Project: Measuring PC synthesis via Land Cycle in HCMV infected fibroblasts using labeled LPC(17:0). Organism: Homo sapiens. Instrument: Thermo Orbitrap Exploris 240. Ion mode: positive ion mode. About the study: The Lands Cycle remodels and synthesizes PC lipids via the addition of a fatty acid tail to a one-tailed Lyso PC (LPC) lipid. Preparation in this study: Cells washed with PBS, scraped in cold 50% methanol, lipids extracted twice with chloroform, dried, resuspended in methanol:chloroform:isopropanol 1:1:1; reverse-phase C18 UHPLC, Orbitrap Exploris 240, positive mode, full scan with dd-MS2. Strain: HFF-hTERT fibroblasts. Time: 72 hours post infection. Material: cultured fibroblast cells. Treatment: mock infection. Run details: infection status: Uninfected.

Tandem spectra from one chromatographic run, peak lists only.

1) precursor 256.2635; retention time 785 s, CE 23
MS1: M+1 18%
<m_z>256.2633</m_z>
<int>100</int>

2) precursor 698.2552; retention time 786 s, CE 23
<m_z>102.1278 295.1032 509.4557 537.4861 369.1207 239.0947 397.3343 453.3933 481.4252 143.0458 134.1765 471.6913 325.9008</m_z>
<int>100 49 43 42 37 34 31 28 26 23 23 22 19</int>

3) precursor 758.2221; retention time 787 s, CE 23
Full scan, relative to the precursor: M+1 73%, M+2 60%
<m_z>299.0617 429.0891 355.0701 503.1067 281.0507 359.0279 415.0362 239.0950 221.0838 341.0181 295.1036 149.0451 184.0733 225.0435</m_z>
<int>100 57 48 47 43 38 38 19 19 12 10 7 7 6</int>

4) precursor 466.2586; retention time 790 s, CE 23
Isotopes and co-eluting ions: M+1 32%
<m_z>381.1687 462.7703 226.0192</m_z>
<int>100 60 55</int>

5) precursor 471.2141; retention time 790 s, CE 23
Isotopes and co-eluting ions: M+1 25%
<m_z>471.2141 237.1332 405.3221 76.9997</m_z>
<int>100 5 4 3</int>

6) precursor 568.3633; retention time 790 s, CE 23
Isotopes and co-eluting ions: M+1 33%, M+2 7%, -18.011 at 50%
<m_z>483.2731 65.8704 227.6955 139.4831 126.7639 79.8493 71.2608 462.8701 69.2187</m_z>
<int>100 42 34 33 32 30 30 29 28</int>

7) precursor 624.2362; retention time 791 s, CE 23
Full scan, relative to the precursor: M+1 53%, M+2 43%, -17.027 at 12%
<m_z>239.0944 468.9781 493.9775 272.0519 580.2536 442.2470 87.0455 613.9525 214.2092 155.1566</m_z>
<int>100 91 89 87 84 83 82 75 74 73</int>

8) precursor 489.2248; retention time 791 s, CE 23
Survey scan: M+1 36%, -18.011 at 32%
<m_z>489.2252 433.2507 377.1875 418.9953 158.0107 126.8623 75.0806</m_z>
<int>100 2 2 1 1 1 1</int>

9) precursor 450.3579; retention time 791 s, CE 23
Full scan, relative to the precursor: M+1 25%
<m_z>420.8014 151.8210 140.9361 109.0667 283.9330 58.0620 328.2727 157.9700</m_z>
<int>100 99 97 92 91 89 89 88</int>

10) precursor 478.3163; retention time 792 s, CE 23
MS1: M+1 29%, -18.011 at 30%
<m_z>53.5445 68.5187 72.4801 61.8427 280.3999</m_z>
<int>100 90 88 86 85</int>

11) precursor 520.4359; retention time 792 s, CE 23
<m_z>60.8946 183.2338 158.9411 310.3458</m_z>
<int>100 96 90 86</int>

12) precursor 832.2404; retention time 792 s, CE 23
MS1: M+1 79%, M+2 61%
<m_z>355.0701 299.0615 239.0952 221.0840 281.0527 415.0375 503.1074 359.0290 701.8454 167.0563 156.8924 356.0955 586.0946</m_z>
<int>100 30 15 14 14 13 10 8 7 6 6 6 5</int>

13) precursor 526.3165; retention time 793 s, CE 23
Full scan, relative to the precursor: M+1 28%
<m_z>441.2257 327.2018 155.9853 221.8591 133.0860 132.9569 490.4448 238.0084 221.0443 111.0863</m_z>
<int>100 89 34 33 33 32 31 29 28 27</int>

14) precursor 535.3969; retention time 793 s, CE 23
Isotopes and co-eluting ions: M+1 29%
<m_z>535.3966 299.0614 281.0504 503.1053 139.8515 415.0358 230.1217 145.8885 131.8641</m_z>
<int>100 3 2 2 1 1 1 1 1</int>

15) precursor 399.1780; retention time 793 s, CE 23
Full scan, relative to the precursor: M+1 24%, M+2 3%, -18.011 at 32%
<m_z>399.1776 134.1173 380.3522 116.1070 381.3551</m_z>
<int>100 1 1 1 1</int>

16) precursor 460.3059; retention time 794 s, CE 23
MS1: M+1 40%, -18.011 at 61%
<m_z>457.8363 103.9668 99.8560 334.9659 271.2971 299.1600</m_z>
<int>100 96 91 86 86 79</int>

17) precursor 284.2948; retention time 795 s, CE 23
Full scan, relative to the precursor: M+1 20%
<m_z>284.2946</m_z>
<int>100</int>

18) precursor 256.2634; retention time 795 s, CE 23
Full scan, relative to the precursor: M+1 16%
<m_z>256.2633 256.1858</m_z>
<int>100 1</int>

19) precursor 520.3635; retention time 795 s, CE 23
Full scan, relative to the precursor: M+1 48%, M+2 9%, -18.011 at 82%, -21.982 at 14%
<m_z>159.3946 407.0319 78.3176 170.2874 97.7086 56.9356 77.5075 65.1544 167.8370 230.5820 72.7291 132.6928</m_z>
<int>100 90 87 84 84 84 80 76 76 74 73 71</int>

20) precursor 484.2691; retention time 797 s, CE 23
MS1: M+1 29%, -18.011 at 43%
<m_z>484.2746 399.1782 133.0861 467.3590 107.9667 232.0231 282.8763 262.0784 150.9591 180.8422</m_z>
<int>100 31 12 12 10 7 7 6 5 5</int>

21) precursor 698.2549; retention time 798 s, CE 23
<m_z>102.1277 239.0953 295.1027 509.4566 221.0845 369.1226 537.4867 205.7879 277.0016 461.3315 453.3923 442.9975 536.8237 149.0852</m_z>
<int>100 52 51 50 25 20 19 17 16 16 16 15 15 15</int>

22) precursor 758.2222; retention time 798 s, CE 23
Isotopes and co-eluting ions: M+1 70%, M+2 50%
<m_z>299.0618 429.0887 503.1073 415.0365 355.0703 359.0285 281.0509 239.0950 221.0844 341.0189 758.2233 149.0450 184.0734 225.0433</m_z>
<int>100 62 54 40 39 34 34 20 15 11 9 8 6 6</int>

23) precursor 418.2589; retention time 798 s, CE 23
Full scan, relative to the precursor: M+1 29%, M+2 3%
<m_z>374.9363 126.9758 85.8863 94.0821 144.8129 69.9438 87.0305</m_z>
<int>100 93 90 86 80 79 73</int>

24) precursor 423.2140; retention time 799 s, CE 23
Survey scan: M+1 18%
<m_z>423.2141 89.0597 133.0857 265.9742 321.7967 83.9683 50.9332 164.0025 66.9982</m_z>
<int>100 2 2 1 1 1 1 1 1</int>

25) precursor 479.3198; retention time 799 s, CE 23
<m_z>221.1478 320.2288 306.0352 106.1330 250.8578 169.2131</m_z>
<int>100 99 94 91 91 87</int>

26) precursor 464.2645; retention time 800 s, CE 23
<m_z>137.0675 255.1784 198.0922 363.1576 99.8629 405.9973 368.7261</m_z>
<int>100 94 93 92 88 87 83</int>

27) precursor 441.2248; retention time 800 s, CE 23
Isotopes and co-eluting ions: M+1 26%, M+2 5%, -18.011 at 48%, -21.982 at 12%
<m_z>441.2245 441.2947</m_z>
<int>100 9</int>

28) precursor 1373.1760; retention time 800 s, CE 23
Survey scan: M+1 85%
<m_z>1212.0333 397.3317 941.8201 369.2993 1184.0129 425.3636 674.4539 353.7160 497.8491 323.8723 545.4631 332.1164</m_z>
<int>100 96 96 89 89 50 36 33 32 32 30 29</int>

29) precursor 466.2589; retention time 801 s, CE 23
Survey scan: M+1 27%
<m_z>451.2573 367.8170 68.9951 52.9175</m_z>
<int>100 94 88 82</int>

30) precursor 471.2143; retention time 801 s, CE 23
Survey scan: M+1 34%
<m_z>471.2138 405.3225 311.1738 195.9101 128.1492 237.1339 460.4765</m_z>
<int>100 4 4 3 3 3 3</int>

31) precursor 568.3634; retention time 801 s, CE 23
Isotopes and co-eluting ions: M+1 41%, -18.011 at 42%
<m_z>483.2709 409.6713 297.9496 385.2643 429.0911 70.8770 365.3285 172.0687 381.2039</m_z>
<int>100 76 68 67 66 61 61 59 56</int>

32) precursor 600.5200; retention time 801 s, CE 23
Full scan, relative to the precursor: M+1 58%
<m_z>363.8493 97.9817 76.0303 344.2015 63.9918 78.0391 111.0082 89.0599</m_z>
<int>100 87 85 83 78 75 74 69</int>

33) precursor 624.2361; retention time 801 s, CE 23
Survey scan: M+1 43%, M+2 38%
<m_z>597.5579 239.0944 295.1030 221.0843 140.1838 463.3261 324.2475 99.0636 313.7873</m_z>
<int>100 97 96 89 86 85 82 75 73</int>

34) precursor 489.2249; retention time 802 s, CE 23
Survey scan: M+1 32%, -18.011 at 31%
<m_z>489.2253 433.2504 377.1862 418.9955 251.0305 115.9471 123.1505 74.8978 275.8967 367.9284</m_z>
<int>100 2 2 1 1 1 1 1 1 1</int>

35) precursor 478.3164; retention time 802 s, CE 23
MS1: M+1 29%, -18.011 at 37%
<m_z>327.2180 269.3208 381.5828 392.3756 122.2383 72.5230 60.5343 77.5011 69.5319 297.3972 133.6559 383.5560</m_z>
<int>100 98 93 93 93 92 90 90 89 86 84 84</int>

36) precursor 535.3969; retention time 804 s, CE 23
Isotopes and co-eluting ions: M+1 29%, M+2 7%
<m_z>535.3966 299.0614 64.9833 281.0511 439.8510</m_z>
<int>100 4 1 1 1</int>

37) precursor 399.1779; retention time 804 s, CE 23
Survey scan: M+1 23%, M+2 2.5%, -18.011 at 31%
<m_z>399.1775 134.1175 116.1069 381.3556 380.3516</m_z>
<int>100 2 1 1 1</int>

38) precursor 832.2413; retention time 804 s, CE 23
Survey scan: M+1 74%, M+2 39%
<m_z>355.0698 299.0626 221.0853 281.0510 429.0881 239.0953 415.0355 202.0657 503.1088 151.1149 228.8340 473.5793 225.0440 108.8597</m_z>
<int>100 27 20 16 16 15 12 11 8 8 8 7 7 6</int>

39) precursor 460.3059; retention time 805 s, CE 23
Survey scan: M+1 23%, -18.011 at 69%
<m_z>335.7346 195.1021 164.8409 174.1751 158.8605 239.1592</m_z>
<int>100 98 97 96 96 94</int>

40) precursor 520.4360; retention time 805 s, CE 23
<m_z>314.3139 448.6889 313.6977 322.3322</m_z>
<int>100 99 99 89</int>

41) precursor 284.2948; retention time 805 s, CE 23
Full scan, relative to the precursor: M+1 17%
<m_z>284.2945</m_z>
<int>100</int>

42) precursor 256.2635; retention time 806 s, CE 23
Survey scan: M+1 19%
<m_z>256.2631 256.1859</m_z>
<int>100 1</int>

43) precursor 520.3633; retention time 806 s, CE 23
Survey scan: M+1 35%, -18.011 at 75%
<m_z>398.2016 305.3237 202.1703 375.2426 241.7694 309.7886</m_z>
<int>100 92 88 85 82 75</int>

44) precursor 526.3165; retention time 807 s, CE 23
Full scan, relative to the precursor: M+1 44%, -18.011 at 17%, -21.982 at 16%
<m_z>441.2255 327.2024 121.0298 150.0748 177.1123 483.3236 96.0661 466.4551 201.0707 249.7688 151.8631 480.0379 281.1309</m_z>
<int>100 71 25 24 24 24 22 22 22 22 21 21 21</int>

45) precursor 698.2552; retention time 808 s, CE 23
<m_z>102.1277 295.1037 369.1229 202.0889 239.0954 509.4566 221.0846 537.4858 530.6950 397.3318 533.5089 643.3427 146.9058 520.4615</m_z>
<int>100 46 37 34 32 31 28 21 20 20 19 18 18 17</int>

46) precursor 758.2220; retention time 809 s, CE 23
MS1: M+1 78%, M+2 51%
<m_z>299.0618 429.0885 503.1075 281.0510 355.0701 415.0364 359.0284 239.0952 221.0848 149.0450 225.0431 341.0185 167.0559 295.1039</m_z>
<int>100 57 55 35 34 32 29 16 11 10 9 8 8 8</int>

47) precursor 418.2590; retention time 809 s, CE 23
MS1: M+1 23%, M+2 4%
<m_z>90.9107 73.9029 316.8098</m_z>
<int>100 85 80</int>

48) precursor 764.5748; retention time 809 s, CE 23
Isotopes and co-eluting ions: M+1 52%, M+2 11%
<m_z>102.1277 663.4509 607.3914 551.3314 564.0579 447.5329 184.0733</m_z>
<int>100 30 18 7 5 5 5</int>

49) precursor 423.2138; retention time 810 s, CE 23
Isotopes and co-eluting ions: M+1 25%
<m_z>423.2139 89.0598 228.8497 89.0452 379.8183 91.9876 396.1797</m_z>
<int>100 2 1 1 1 1 1</int>

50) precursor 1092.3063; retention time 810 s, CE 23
<m_z>355.0702 429.0893 299.0620 221.0851 202.0887 371.0999 356.0707 225.0440 730.1555 281.1611 1083.5854 454.8156 1057.8704 191.1697</m_z>
<int>100 78 70 56 37 28 27 24 24 24 23 23 23 22</int>

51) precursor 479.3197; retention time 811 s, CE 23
<m_z>202.0656 261.7253 159.1746 75.0749 196.7771 307.7762 66.0579 316.7759</m_z>
<int>100 68 65 63 63 61 61 58</int>

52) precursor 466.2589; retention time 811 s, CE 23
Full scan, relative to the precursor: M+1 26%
<m_z>384.1355 54.8918 139.1265</m_z>
<int>100 95 89</int>

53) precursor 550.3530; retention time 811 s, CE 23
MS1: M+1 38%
<m_z>429.8988 524.5232 60.9744 440.0134 417.2776 87.0343 197.0527 87.0257</m_z>
<int>100 95 90 88 87 86 85 84</int>

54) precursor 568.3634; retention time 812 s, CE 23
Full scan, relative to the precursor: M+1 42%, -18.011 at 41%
<m_z>483.2720 477.4476 209.9011 125.0028 461.2543 111.0582</m_z>
<int>100 65 64 61 56 53</int>

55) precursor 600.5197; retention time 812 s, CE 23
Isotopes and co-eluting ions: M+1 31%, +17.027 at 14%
<m_z>202.0657 142.9378 239.1081 140.8979 216.1101 93.9323 74.1044</m_z>
<int>100 80 72 71 68 67 62</int>

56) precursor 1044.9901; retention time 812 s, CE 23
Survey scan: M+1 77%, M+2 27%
<m_z>661.4822 823.7394 1022.7149 637.7469 484.0544</m_z>
<int>100 96 88 87 86</int>

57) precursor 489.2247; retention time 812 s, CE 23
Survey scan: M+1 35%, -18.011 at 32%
<m_z>489.2251 433.2511 377.1880 459.0318 59.0595 119.9403 107.9839 463.4325</m_z>
<int>100 4 1 1 1 1 1 1</int>

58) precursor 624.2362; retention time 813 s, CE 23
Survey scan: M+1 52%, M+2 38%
<m_z>239.0937 295.1024 486.1465 213.8085 502.9307 264.0483 521.6655 279.0434 82.0668</m_z>
<int>100 74 63 62 57 57 57 55 54</int>

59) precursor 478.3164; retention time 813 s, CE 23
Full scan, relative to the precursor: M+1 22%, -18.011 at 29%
<m_z>147.7441 148.2450 398.1474 140.2906 66.7566 317.0806</m_z>
<int>100 94 93 92 85 84</int>

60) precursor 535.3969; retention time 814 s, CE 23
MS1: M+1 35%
<m_z>535.3963 299.0615 415.0361 520.9420 414.4609 281.0507 316.3058 72.9452</m_z>
<int>100 3 2 1 1 1 1 1</int>

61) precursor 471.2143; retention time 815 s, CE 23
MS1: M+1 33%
<m_z>471.2141 237.1344 405.3212 132.9250 82.0149 377.0378 226.9529</m_z>
<int>100 5 5 4 4 3 3</int>

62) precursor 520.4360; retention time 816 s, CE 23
<m_z>487.3585 317.9700 297.0317 84.9792 181.8701 87.8710 57.0427</m_z>
<int>100 96 91 90 84 79 76</int>

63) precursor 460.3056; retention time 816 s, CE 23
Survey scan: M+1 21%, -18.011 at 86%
<m_z>333.8132 62.9819 395.1078 56.9558</m_z>
<int>100 99 97 93</int>

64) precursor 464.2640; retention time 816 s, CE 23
<m_z>350.1382 429.2681 163.1190 95.9608 72.9016 183.0654 201.0582</m_z>
<int>100 87 85 83 83 83 80</int>

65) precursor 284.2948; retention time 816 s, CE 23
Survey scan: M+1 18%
<m_z>284.2945</m_z>
<int>100</int>

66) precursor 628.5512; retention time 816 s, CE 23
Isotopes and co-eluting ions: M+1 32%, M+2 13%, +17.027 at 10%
<m_z>202.0655 478.2285 357.8022 608.5550 170.1332 241.2352 173.7988</m_z>
<int>100 81 75 70 68 62 55</int>

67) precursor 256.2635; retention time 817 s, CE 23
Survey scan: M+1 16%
<m_z>256.2632 256.1859</m_z>
<int>100 1</int>

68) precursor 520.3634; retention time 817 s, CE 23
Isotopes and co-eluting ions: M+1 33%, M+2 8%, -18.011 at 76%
<m_z>135.1717 141.0615 57.0785 178.2088 144.0325 359.1935 76.0186 67.9791</m_z>
<int>100 100 95 94 93 91 86 86</int>

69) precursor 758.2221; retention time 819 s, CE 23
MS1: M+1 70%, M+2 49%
<m_z>299.0616 429.0883 503.1078 355.0696 281.0506 415.0366 359.0285 239.0951 341.0186 221.0846 149.0451 295.1025 167.0557 225.0428</m_z>
<int>100 59 57 44 42 37 33 20 12 12 11 9 9 8</int>

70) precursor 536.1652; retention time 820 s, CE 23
<m_z>299.0612 202.0655 415.0372 359.0287 281.0515 503.1040 473.4460 198.1550 92.9601 458.4432 359.8813 216.8745</m_z>
<int>100 71 59 51 46 45 42 39 36 35 33 32</int>

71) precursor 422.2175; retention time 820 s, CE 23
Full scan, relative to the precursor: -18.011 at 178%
<m_z>234.8347 155.8610 397.3369 203.0711 143.1195 146.0775</m_z>
<int>100 95 93 88 79 77</int>

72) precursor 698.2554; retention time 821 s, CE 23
<m_z>102.1278 509.4557 295.1029 369.1219 537.4874 453.3944 239.0949 221.0843 397.3330 265.2235 219.1822 294.9769 297.2859 82.0345</m_z>
<int>100 73 61 51 35 33 30 23 21 19 17 17 17 17</int>

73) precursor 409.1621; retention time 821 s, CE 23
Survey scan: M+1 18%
<m_z>409.1618 151.2887 237.6888 159.7668 63.0566 55.1368 179.0873 52.3510 88.5670 76.3788 51.7416</m_z>
<int>100 4 4 4 4 3 3 3 3 3 3</int>

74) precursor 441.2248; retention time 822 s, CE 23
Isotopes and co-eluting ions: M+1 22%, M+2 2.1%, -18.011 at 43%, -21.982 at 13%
<m_z>441.2244 219.0550</m_z>
<int>100 1</int>

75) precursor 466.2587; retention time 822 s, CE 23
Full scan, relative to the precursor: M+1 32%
<m_z>78.1111 315.9624 88.9762 171.7945</m_z>
<int>100 97 94 94</int>

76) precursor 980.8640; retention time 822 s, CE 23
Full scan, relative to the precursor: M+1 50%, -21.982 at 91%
<m_z>102.1278 980.8704 202.0658 625.3168 840.5404</m_z>
<int>100 67 18 12 11</int>

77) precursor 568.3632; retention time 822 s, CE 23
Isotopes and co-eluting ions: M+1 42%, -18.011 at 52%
<m_z>483.2699 69.0204 521.6508 165.2042 453.8465 81.0015 382.7227</m_z>
<int>100 72 70 70 67 65 64</int>

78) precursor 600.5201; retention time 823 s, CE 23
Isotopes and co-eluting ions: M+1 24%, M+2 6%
<m_z>415.2529 80.1034 80.9302 124.1544 75.8905 260.9724</m_z>
<int>100 63 54 54 54 53</int>

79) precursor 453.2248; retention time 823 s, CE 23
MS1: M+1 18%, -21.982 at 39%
<m_z>453.2243 81.0699 71.0854 312.9825 95.0855 89.0600 99.0804 155.1429 183.1747 216.0004 415.3952 149.8365 81.1124 219.9476</m_z>
<int>100 8 6 5 5 4 4 4 4 4 4 4 4 4</int>

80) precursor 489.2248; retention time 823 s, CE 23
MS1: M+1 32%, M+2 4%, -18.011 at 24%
<m_z>489.2253 377.1887 433.2517 124.8460 290.7244 213.1257 190.9949 120.0269 396.2405 213.1126 184.0195</m_z>
<int>100 2 2 1 1 1 1 1 1 1 1</int>

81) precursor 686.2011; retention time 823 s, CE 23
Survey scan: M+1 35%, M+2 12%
<m_z>431.0874 429.0878 430.0894 355.0704 361.0255 357.0672 359.0293 686.2018 221.0846 356.0703 360.0294 239.0955 202.0658 225.0432</m_z>
<int>100 51 39 29 28 24 20 15 14 14 12 9 8 8</int>

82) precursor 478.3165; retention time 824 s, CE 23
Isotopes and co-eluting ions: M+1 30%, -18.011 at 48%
<m_z>434.5249 56.7393 84.8062 442.0480 100.3349 51.1091 64.5165 63.4552 96.7606 316.6544</m_z>
<int>100 94 88 85 84 83 79 79 79 79</int>

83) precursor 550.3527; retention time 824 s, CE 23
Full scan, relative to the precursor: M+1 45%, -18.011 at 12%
<m_z>62.3108 128.4986 165.5501 114.0882 69.6477</m_z>
<int>100 92 91 84 82</int>

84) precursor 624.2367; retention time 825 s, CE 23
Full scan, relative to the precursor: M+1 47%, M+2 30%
<m_z>369.1230 295.1048 545.7549 311.7888 139.0221 186.0763</m_z>
<int>100 87 86 84 80 76</int>

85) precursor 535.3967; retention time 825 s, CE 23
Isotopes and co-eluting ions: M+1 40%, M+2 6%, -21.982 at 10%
<m_z>535.3964 299.0616 62.8960 281.0495 406.3363</m_z>
<int>100 3 1 1 1</int>

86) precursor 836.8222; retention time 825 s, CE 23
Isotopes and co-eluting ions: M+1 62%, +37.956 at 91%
<m_z>102.1278 124.9362 552.2791 357.0703 648.7806 346.6997 685.2234 92.9543 203.2549</m_z>
<int>100 53 53 51 46 45 43 42 41</int>

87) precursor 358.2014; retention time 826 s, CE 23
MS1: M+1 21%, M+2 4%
<m_z>358.2010 258.1039</m_z>
<int>100 39</int>

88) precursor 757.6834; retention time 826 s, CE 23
<m_z>757.6833 299.0617 429.0886 503.1077 281.0507 415.0363 359.0284 355.0699 389.3396 239.0956 341.0188 149.0446 221.0841 295.1028</m_z>
<int>100 77 49 36 30 29 28 26 18 12 10 8 8 6</int>

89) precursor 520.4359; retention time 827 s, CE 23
<m_z>103.9336 400.1836 337.4103 108.8873 314.0151</m_z>
<int>100 94 90 87 80</int>

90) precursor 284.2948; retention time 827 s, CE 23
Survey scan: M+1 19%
<m_z>284.2944</m_z>
<int>100</int>

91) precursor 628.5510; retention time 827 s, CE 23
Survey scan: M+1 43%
<m_z>415.2548 142.1345 511.3518 104.0696 66.9826 577.4682 406.4152 129.9234 68.0920</m_z>
<int>100 80 75 74 74 74 74 74 69</int>
